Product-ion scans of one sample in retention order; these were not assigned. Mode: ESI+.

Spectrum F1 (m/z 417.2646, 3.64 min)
strong (>30%): 81.0702 95.0857 107.0856 109.1013 119.0857 121.1013 147.1168 159.1168 271.2058 317.2112 363.2314 375.2516 381.2418 399.2536

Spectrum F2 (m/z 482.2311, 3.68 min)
strong (>30%): 313.1544
medium (5-30%): 106.0653 148.0759 166.0864 180.1022 285.1595 314.1577 411.2906 429.3002
weak (<5%): 75.0267 81.0702 95.0857 109.1014 335.1609

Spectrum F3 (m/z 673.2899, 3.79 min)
strong (>30%): 180.1022 381.1121
medium (5-30%): 181.1056 299.1387 305.1857 382.1151
weak (<5%): 126.0915 168.1023 293.1861 300.1443 306.1886

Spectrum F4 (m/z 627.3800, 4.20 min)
strong (>30%): 192.1021 210.1128 335.1970
medium (5-30%): 150.0915 180.1019 193.1057 211.1162 336.2010 342.2174
weak (<5%): 83.0857 126.0916 166.0862 293.1853 331.1655

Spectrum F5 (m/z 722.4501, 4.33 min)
strong (>30%): 180.1021 430.2706
medium (5-30%): 166.0864 168.1021 181.1055 287.1752 305.1856 431.2734
weak (<5%): 138.0914 162.0915 245.1655 288.1577 293.1848 306.1890

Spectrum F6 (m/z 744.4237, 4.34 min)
strong (>30%): 148.0735 180.1021 202.0839 452.2519
medium (5-30%): 166.0860 181.1063 203.0881 305.2102 315.1677 327.1667 453.2562 744.4298
weak (<5%): 325.1557 357.2798

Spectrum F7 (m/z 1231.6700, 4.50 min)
strong (>30%): 349.1439
medium (5-30%): 224.0597 331.1324 350.1469 367.1545 385.1438 456.2176 510.2278 635.3124
weak (<5%): 242.0699 343.1343 361.1437 368.1571 372.1600

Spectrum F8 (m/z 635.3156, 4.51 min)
strong (>30%): 349.1438
medium (5-30%): 180.1021 224.0597 331.1357 343.1408 350.1471 367.1544 385.1441 456.2169 510.2279 635.3143
weak (<5%): 242.0698 254.0704 368.1581

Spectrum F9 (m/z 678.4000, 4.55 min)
strong (>30%): 285.1846 348.2173
medium (5-30%): 203.1067 286.1879 349.2207
weak (<5%): 109.1012 157.1013 180.1020 189.0911 204.1105 215.1073 239.1796 331.1902

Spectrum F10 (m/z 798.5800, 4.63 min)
strong (>30%): 337.2525 355.2636 373.2742
medium (5-30%): 151.1118 159.1167 319.2423 338.2565 356.2669 374.2775 408.3113
weak (<5%): 97.0650 133.1015 147.1172 213.1635

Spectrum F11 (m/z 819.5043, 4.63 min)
strong (>30%): 447.2421
medium (5-30%): 429.2304 448.2449
weak (<5%): 159.1168 337.2523 355.2623 373.2745 413.2650 414.2682 427.2379 428.2377 430.2352 470.2557 819.5069

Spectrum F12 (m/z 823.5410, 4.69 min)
strong (>30%): 413.2365 431.2477 449.2580
medium (5-30%): 357.2804 395.2258 414.2404 432.2504 467.2686
weak (<5%): 202.0287 358.2845 413.2950 450.2620 541.9108 823.5387

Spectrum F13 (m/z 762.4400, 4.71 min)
strong (>30%): 180.1021 345.1813 470.2652
medium (5-30%): 126.0915 166.0866 181.1059 309.2573 346.1833 355.2641 373.1977 373.2780 413.2673 471.2685
weak (<5%): 337.2505

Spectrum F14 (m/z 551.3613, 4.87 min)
strong (>30%): 136.1122 180.1021
medium (5-30%): 181.1055 259.1804 305.1854
weak (<5%): 75.0265 81.0701 83.0857 95.0856 109.1010 126.0913 134.0967 137.1157 260.1841

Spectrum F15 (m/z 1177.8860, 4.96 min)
strong (>30%): 357.2794
medium (5-30%): 215.1798 339.2686 358.2826 375.2897
weak (<5%): 135.1169 149.1327 161.1326 175.1483 195.1380 221.1539 243.2109 247.1693 321.2577

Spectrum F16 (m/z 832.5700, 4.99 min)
strong (>30%): 299.2578 440.2780
medium (5-30%): 62.0606 155.0104 268.2635 300.2613 379.2248 413.2669 422.2675 423.2700 441.2816
weak (<5%): 57.0705 81.0701 95.0857

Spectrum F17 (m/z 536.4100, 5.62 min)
strong (>30%): 141.0733
medium (5-30%): 99.0264 142.0769 143.0889 159.0840 282.2789 299.0610
weak (<5%): 81.0699 107.0855 109.1011 121.1012 135.1169 167.0560 281.2946

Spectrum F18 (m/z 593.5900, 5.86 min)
strong (>30%): 309.3259 310.3091
medium (5-30%): 311.3130 327.3368 593.5978
weak (<5%): 57.0705 71.0859 85.1013 89.0599 133.0863 180.1012 328.3404

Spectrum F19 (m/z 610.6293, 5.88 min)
strong (>30%): 282.2784 309.3265 310.3090 327.3370
medium (5-30%): 91.0574 239.0957 281.2948 283.2809 285.0096 299.3055 311.3138 355.0702 565.5681 566.5710

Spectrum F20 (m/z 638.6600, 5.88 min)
strong (>30%): 309.3263 310.3093
medium (5-30%): 311.3140 327.3369 593.5984 594.5996
weak (<5%): 59.0498 87.0443 89.0597 166.1105 223.9296 231.2651 311.6602 328.3419

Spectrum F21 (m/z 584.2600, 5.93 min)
strong (>30%): 299.1385
medium (5-30%): 227.1180 286.1308 300.1418
weak (<5%): 211.0864 213.1022 224.1073 269.1040 271.1077 271.1439 285.1227 287.1344 297.1231 584.2632

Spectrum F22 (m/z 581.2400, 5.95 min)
strong (>30%): 281.2943 282.2789 299.3045
medium (5-30%): 89.0598 241.0972 253.0971 283.1072 284.1118 295.1072 537.5365
weak (<5%): 71.0859 133.0860 225.1030 299.1391

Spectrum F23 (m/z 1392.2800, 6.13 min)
strong (>30%): 281.2946 282.2781 537.5356
medium (5-30%): 283.2819 299.3051 538.5394
weak (<5%): 67.0852 137.1250 158.1861 300.3073 312.3510 486.3060 499.4043 1159.5745

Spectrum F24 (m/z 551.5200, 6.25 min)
strong (>30%): 281.2943 282.2783 295.2733 296.2566
medium (5-30%): 283.2818 297.2621 299.3040 313.2840 551.5188
weak (<5%): 164.8142 255.0826 384.6501

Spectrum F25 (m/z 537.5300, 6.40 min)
strong (>30%): 282.2784
medium (5-30%): 281.2951 283.2825 299.0612 299.3053 537.5369
weak (<5%): 91.0572 167.0554 300.0612 300.3082 301.0589

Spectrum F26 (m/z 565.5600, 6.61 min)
strong (>30%): 59.0497 282.2784 310.3088
medium (5-30%): 117.0908 281.2952 283.2815 299.3050 309.3271 311.3131 327.3357 565.5665
weak (<5%): 57.0340 175.1326 300.3092

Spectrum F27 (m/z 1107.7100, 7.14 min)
strong (>30%): 90.9768 158.9645 226.9518
medium (5-30%): 184.0248 226.0360
weak (<5%): 105.8552 109.8687 165.8655 213.7783 253.1084 263.0585 538.5069

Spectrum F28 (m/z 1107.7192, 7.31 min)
strong (>30%): 90.9768 158.9643 226.9518
medium (5-30%): 184.0246 226.0359
weak (<5%): 237.0693 566.3102 751.3893 828.8756 854.5601

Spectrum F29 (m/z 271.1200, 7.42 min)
strong (>30%): 135.0028 162.9976 230.1403 231.1244
medium (5-30%): 90.9766 124.0872 148.0871 149.0710 225.1093
weak (<5%): 64.9779 184.8890 190.0976 213.1165 254.1388

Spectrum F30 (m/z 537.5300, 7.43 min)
strong (>30%): 282.2784
medium (5-30%): 167.0554 281.2950 283.2830 299.0619 299.3048 300.0618 537.5367
weak (<5%): 91.0572 149.0445 300.3097 301.0587 433.1228 454.9966

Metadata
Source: Rattus norvegicus
Instrument: Q Exactive
Material: feces
Data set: ONR RatStudy
